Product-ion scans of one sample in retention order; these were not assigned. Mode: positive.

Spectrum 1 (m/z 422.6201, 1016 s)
m/z (Th)  RelativeIntensity
134.0849  16
148.1026  10
195.0705  5
322.2438  10
323.2793  5
336.2444  100
337.2748  31
338.2675  6
350.2908  10
351.2428  6

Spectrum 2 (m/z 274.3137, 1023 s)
m/z (Th)  RelativeIntensity
102.1216  16
106.1105  14
174.9504  5
202.2006  7
228.2062  7
230.2909  4
254.2270  34
255.2944  5
256.2164  100

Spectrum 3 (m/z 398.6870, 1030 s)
m/z (Th)  RelativeIntensity
142.0730  41
147.0506  35
157.0880  63
171.1272  65
183.1832  55
199.1015  39
201.0564  59
217.0328  94
242.0935  37
244.1295  37
253.1892  91
255.2088  62
256.2202  47
311.1183  38
327.2747  62
328.1729  43
379.0952  41
379.2769  40
380.2794  100
381.2588  79
382.3383  51
383.4113  62

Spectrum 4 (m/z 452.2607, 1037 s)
m/z (Th)  RelativeIntensity
134.0630  44
178.1451  8
190.1502  64
210.1280  13
239.1358  12
248.2070  10
251.1334  7
302.2494  9
306.1415  13
307.0983  8
308.2841  10
312.3696  35
321.0397  7
322.2377  100
323.2104  17
338.2100  17
378.2393  13
379.3130  16
394.2691  13
405.3396  8
435.3163  14
450.3874  24

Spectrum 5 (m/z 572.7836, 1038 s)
m/z (Th)  RelativeIntensity
257.1819  23
258.1833  4
275.1342  7
276.1719  4
280.2299  20
281.2048  6
375.2523  6
536.4648  10
537.4745  5
541.3717  16
542.3327  7
554.4412  100
555.4782  41
556.4641  15

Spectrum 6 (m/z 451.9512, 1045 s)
m/z (Th)  RelativeIntensity
134.0652  31
149.0851  14
190.0950  71
210.0668  17
239.0968  35
266.2497  9
306.2246  31
310.1584  24
312.3620  82
313.3002  20
322.1857  100
323.1655  24
324.2245  13
338.1449  15
379.1892  16
384.4115  10
401.3802  15
407.3240  13
432.3843  16
433.4209  21
434.3594  10
435.2669  32

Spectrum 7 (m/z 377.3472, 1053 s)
m/z (Th)  RelativeIntensity
183.1006  13
185.1328  6
197.1084  7
199.1198  9
209.1157  9
211.1399  8
213.1767  8
223.1053  7
225.1169  7
227.1465  12
237.1966  10
251.1520  39
252.1338  9
253.1471  21
254.1434  6
269.1777  11
279.1701  7
283.1827  18
293.1558  100
294.1924  20
297.2395  12
307.1942  18

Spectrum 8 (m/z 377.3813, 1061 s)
m/z (Th)  RelativeIntensity
159.0771  5
183.0810  12
185.0697  8
195.1142  9
197.0764  7
209.0728  8
213.0910  5
225.1095  9
227.1374  10
237.1038  8
251.1287  34
252.1454  12
253.1390  20
269.2045  7
279.1848  5
283.2304  14
293.1752  100
294.2105  16
297.1673  9
307.2121  18
308.1334  6
311.2501  5

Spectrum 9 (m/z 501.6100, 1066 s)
m/z (Th)  RelativeIntensity
145.0243  13
163.0114  15
229.1343  12
268.9542  24
319.2710  16
337.0611  14
339.1386  14
359.3377  13
360.1785  15
373.1846  12
409.2419  15
435.1785  13
444.3220  12
451.3194  14
457.0589  15
469.3496  100
470.3238  42
479.1843  13
482.3936  25
483.2093  26
484.2309  27
485.1913  14

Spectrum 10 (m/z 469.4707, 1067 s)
m/z (Th)  RelativeIntensity
299.1823  18
300.2403  49
327.1503  21
328.1649  40
329.1782  21
335.1258  32
337.1576  59
339.1472  100
340.1473  18
341.1560  23
378.2075  16
385.1770  21
386.2069  17
392.2182  17
406.2183  16
413.2249  29
420.2666  34
421.2696  21
427.2732  24
432.7737  23
433.2780  17
434.2698  23

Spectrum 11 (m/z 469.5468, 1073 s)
m/z (Th)  RelativeIntensity
299.2178  34
300.2097  85
300.7341  19
327.1844  24
328.1696  33
337.1064  49
338.0972  31
339.1465  100
340.1944  25
341.1617  30
378.1645  21
385.2050  20
405.2361  19
413.2175  26
413.7309  18
419.2453  31
419.7632  17
426.2565  17
426.6678  20
427.2563  40
434.2316  25
441.2885  26

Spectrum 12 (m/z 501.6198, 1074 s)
m/z (Th)  RelativeIntensity
297.2109  32
313.3251  38
338.1694  36
339.1209  33
353.2160  34
389.1931  42
436.1160  39
437.1109  34
443.2485  100
457.0554  37
459.1198  47
469.3298  79
473.2033  38
476.6739  33
481.1295  43
484.1680  34
484.4704  60
485.3783  51
487.1467  34
492.6746  65
498.7729  35
499.4237  40

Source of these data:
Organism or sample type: Fungi
Instrument: amaZon X
Preparation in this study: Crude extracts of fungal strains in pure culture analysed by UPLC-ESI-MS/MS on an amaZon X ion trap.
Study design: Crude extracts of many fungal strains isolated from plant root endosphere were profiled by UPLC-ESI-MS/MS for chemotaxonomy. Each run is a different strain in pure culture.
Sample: method: UPLC-ESI-MS/MS, amaZon X; material: crude extract of pure fungal culture; setting: root endosphere isolate
Title: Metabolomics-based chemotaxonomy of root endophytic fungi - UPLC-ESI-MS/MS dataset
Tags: Endophytes, Fungi
MassIVE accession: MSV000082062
